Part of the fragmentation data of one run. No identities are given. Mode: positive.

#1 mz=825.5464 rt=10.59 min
VS (> 60 %): 821.8905, 803.2219, 821.5525, 822.2370. S (25–60 %): 802.8936, 803.5554, 822.5645, 803.8939, 822.8965. M (5–25 %): 823.5311, 823.6815, 823.2187, 822.4860, 822.9850.

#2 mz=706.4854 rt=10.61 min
VS (> 60 %): 706.4866. M (5–25 %): 365.1367, 704.4965, 704.8311, 366.1405. W (≤ 5 %): 704.1475, 117.0928, 703.8271, 273.1880, 186.1256, 244.1711, 81.0318, 175.1329, 679.4548.

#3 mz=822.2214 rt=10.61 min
VS (> 60 %): 802.8947, 820.2376. S (25–60 %): 803.2277, 803.5618, 819.9030, 820.5713. M (5–25 %): 803.9022, 818.5842, 87.0451, 99.0807, 785.5205, 819.5860, 806.4816, 200.1237.

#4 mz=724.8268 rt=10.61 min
VS (> 60 %): 685.4374. S (25–60 %): 686.4412. M (5–25 %): 724.8165, 721.5057, 706.4849, 706.1470, 663.4622, 117.0907, 722.5132, 723.1752, 337.1091, 706.8164, 721.5978, 322.2350.

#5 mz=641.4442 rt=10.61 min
VS (> 60 %): 641.4409. S (25–60 %): 639.4214. M (5–25 %): 638.6024, 117.0901, 611.4866, 639.6241, 283.2721, 338.1108, 427.2930, 258.1646, 311.3025, 101.0698, 282.2796, 233.1737.

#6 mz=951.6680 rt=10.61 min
VS (> 60 %): 951.6641. M (5–25 %): 949.7349, 949.7779, 226.9490, 640.4165, 706.8315, 948.7885, 802.9193, 83.0568, 948.7429, 801.5920, 949.5062, 327.2675, 351.7407.

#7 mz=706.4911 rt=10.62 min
VS (> 60 %): 706.4839. M (5–25 %): 365.1368, 704.5019, 704.8336. W (≤ 5 %): 186.1261, 366.1419, 467.3116, 117.0908, 699.1578, 703.8143, 87.0429, 81.0322, 371.2366, 325.2184.

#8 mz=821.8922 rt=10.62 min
VS (> 60 %): 821.8945. S (25–60 %): 803.2273, 803.5547, 819.9016, 802.8915. M (5–25 %): 820.2364, 115.0746, 803.8923, 818.9239, 87.0428, 804.2388, 229.1477, 244.1671, 661.4529.

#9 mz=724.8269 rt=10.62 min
VS (> 60 %): 685.4368, 686.4446. S (25–60 %): 724.8183, 706.1575. M (5–25 %): 721.5123, 706.8328, 685.3846, 687.4277, 117.0902, 706.4940, 686.3129, 285.8777, 722.5056, 439.1993.

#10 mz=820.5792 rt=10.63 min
VS (> 60 %): 803.2239, 803.5615. S (25–60 %): 820.5709, 802.8859, 816.5838, 817.5599, 817.0853, 818.5779, 817.2523. M (5–25 %): 806.5639, 818.9375, 186.1232, 410.2679, 685.4401.

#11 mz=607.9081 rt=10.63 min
VS (> 60 %): 607.9114, 604.4115. S (25–60 %): 226.9532, 605.4080, 337.1050, 164.9254. M (5–25 %): 247.8302, 90.9803, 249.9145, 108.0859, 206.1337, 307.7101, 325.2266, 447.2886.

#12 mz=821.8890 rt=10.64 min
VS (> 60 %): 821.8912. S (25–60 %): 820.2421, 803.2195, 803.5621, 802.8929, 819.9029. M (5–25 %): 803.9000, 818.9258, 87.0441, 203.1280, 818.9629, 200.1235, 818.2458, 117.0922.

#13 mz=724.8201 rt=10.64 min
VS (> 60 %): 685.4384. S (25–60 %): 724.8268, 686.4426. M (5–25 %): 706.4917, 721.5095, 722.5034, 706.8235, 706.1452, 87.0464, 723.1667, 704.4733, 705.4725, 175.1391, 723.2365.

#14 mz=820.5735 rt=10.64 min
VS (> 60 %): 803.2222. S (25–60 %): 816.5565, 87.0429, 818.5914, 786.5460, 802.8934, 817.0823, 818.2559, 803.9024, 680.4634. M (5–25 %): 685.4366, 533.3272, 777.5223, 510.3334.

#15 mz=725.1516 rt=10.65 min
VS (> 60 %): 685.4316, 725.1520. S (25–60 %): 686.4360, 723.4923. M (5–25 %): 87.0443, 706.1726, 706.4811, 687.4359, 723.1656, 229.1463, 175.1326, 721.5142, 721.6211, 325.2187.

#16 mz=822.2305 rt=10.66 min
VS (> 60 %): 822.2319. S (25–60 %): 803.2209, 820.2360, 802.8890, 820.5647, 803.5453. M (5–25 %): 819.8946, 87.0448, 429.2827, 803.9006, 819.6024, 545.3680, 819.6469, 81.0300.

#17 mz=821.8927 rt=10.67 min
VS (> 60 %): 821.8911. S (25–60 %): 803.2211. M (5–25 %): 820.2435, 819.9059, 802.8852, 803.5595, 87.0446, 803.9037, 233.1720, 818.6053, 81.0299, 200.1226, 804.2272. W (≤ 5 %): 315.1945.

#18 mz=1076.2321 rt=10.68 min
VS (> 60 %): 1076.2266. M (5–25 %): 1048.2286, 1073.7412, 1073.2394, 1074.2526, 1053.2225, 400.2567, 909.5898, 777.5350, 1072.8318, 901.6205, 803.2051, 1007.2764, 1042.2230.

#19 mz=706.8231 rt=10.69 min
VS (> 60 %): 706.8231, 365.1356. M (5–25 %): 117.0907, 704.4954, 366.1347, 705.1705, 704.8328, 267.1720, 175.1295, 704.9771, 447.2887. W (≤ 5 %): 81.0317, 621.4304, 389.2517.

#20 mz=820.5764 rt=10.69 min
VS (> 60 %): 820.5728. S (25–60 %): 803.5565, 803.2161, 818.5815, 818.9246, 816.5549, 87.0451, 802.8995. M (5–25 %): 817.6060, 817.0773, 258.1675, 795.5582, 706.8022, 806.5693.

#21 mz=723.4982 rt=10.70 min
VS (> 60 %): 685.4359. S (25–60 %): 723.5019, 87.0434, 686.4391. M (5–25 %): 721.5094, 200.1238, 175.1320, 81.0312, 721.8403, 337.1125, 203.1271, 229.1454, 117.0919, 719.9935.

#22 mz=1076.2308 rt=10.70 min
VS (> 60 %): 1076.2273. S (25–60 %): 1073.7571. M (5–25 %): 1073.2573, 1074.2465, 87.0442. W (≤ 5 %): 81.0314, 1009.7050, 501.3956, 1047.2275, 1074.4105, 803.9129, 922.1233, 418.2439, 1073.6056.

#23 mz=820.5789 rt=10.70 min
VS (> 60 %): 820.5701, 803.2267, 802.8915. S (25–60 %): 817.0681, 818.5534, 803.5628, 807.2255. M (5–25 %): 87.0448, 816.5729, 816.6890, 685.4333, 417.2514, 203.1299, 817.2494.

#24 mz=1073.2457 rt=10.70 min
VS (> 60 %): 1073.2405. S (25–60 %): 87.0456, 1053.7349, 355.2497. M (5–25 %): 726.4576, 980.0409, 1064.4901, 1068.3341, 988.6792, 803.2156, 1047.5989, 490.8340, 1070.7507, 101.0980.

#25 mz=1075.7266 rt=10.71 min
VS (> 60 %): 1075.7291. S (25–60 %): 1073.2524. M (5–25 %): 1073.7521, 803.2144, 1053.2224. W (≤ 5 %): 233.1722, 88.0468, 879.6087, 87.0375, 1048.7461, 711.4099, 560.8836, 200.1190, 1053.7554.

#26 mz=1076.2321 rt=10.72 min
VS (> 60 %): 1076.2296. M (5–25 %): 1073.7465, 1074.2637, 1073.2594. W (≤ 5 %): 1052.7220, 1047.7035, 1053.2469, 1073.3636, 989.6939, 81.0298, 719.4617, 1053.7192, 1072.7484, 996.6483.

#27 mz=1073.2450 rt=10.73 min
VS (> 60 %): 1073.2448. S (25–60 %): 1053.2083, 1071.2898, 1070.7778, 200.1205. M (5–25 %): 203.1313, 817.2029, 101.0953, 1052.7172, 447.2984, 229.1371, 87.0437, 204.1350, 1053.7408.

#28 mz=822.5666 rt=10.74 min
VS (> 60 %): 822.5684. S (25–60 %): 803.2201, 820.2387, 820.9150, 820.5722, 803.5545. M (5–25 %): 819.9008, 802.8900, 803.8903, 87.0432, 821.0453, 818.9244, 175.1378, 819.2353.

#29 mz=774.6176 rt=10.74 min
VS (> 60 %): 706.6287. S (25–60 %): 707.6292. M (5–25 %): 771.4828, 774.6068, 770.5983, 365.1349, 771.0089, 771.0568, 389.2637, 427.2719, 608.4263, 725.5023, 725.8213, 243.1620.

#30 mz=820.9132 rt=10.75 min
VS (> 60 %): 803.2206, 820.9119. S (25–60 %): 802.8960, 818.5822, 87.0438, 363.9221. M (5–25 %): 803.8993, 803.5493, 818.2041, 393.2428, 817.5596, 337.1071, 719.5059, 819.2577.

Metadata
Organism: Homo sapiens
Instrument: maXis
Material: feces
Title: Danone fermentation study
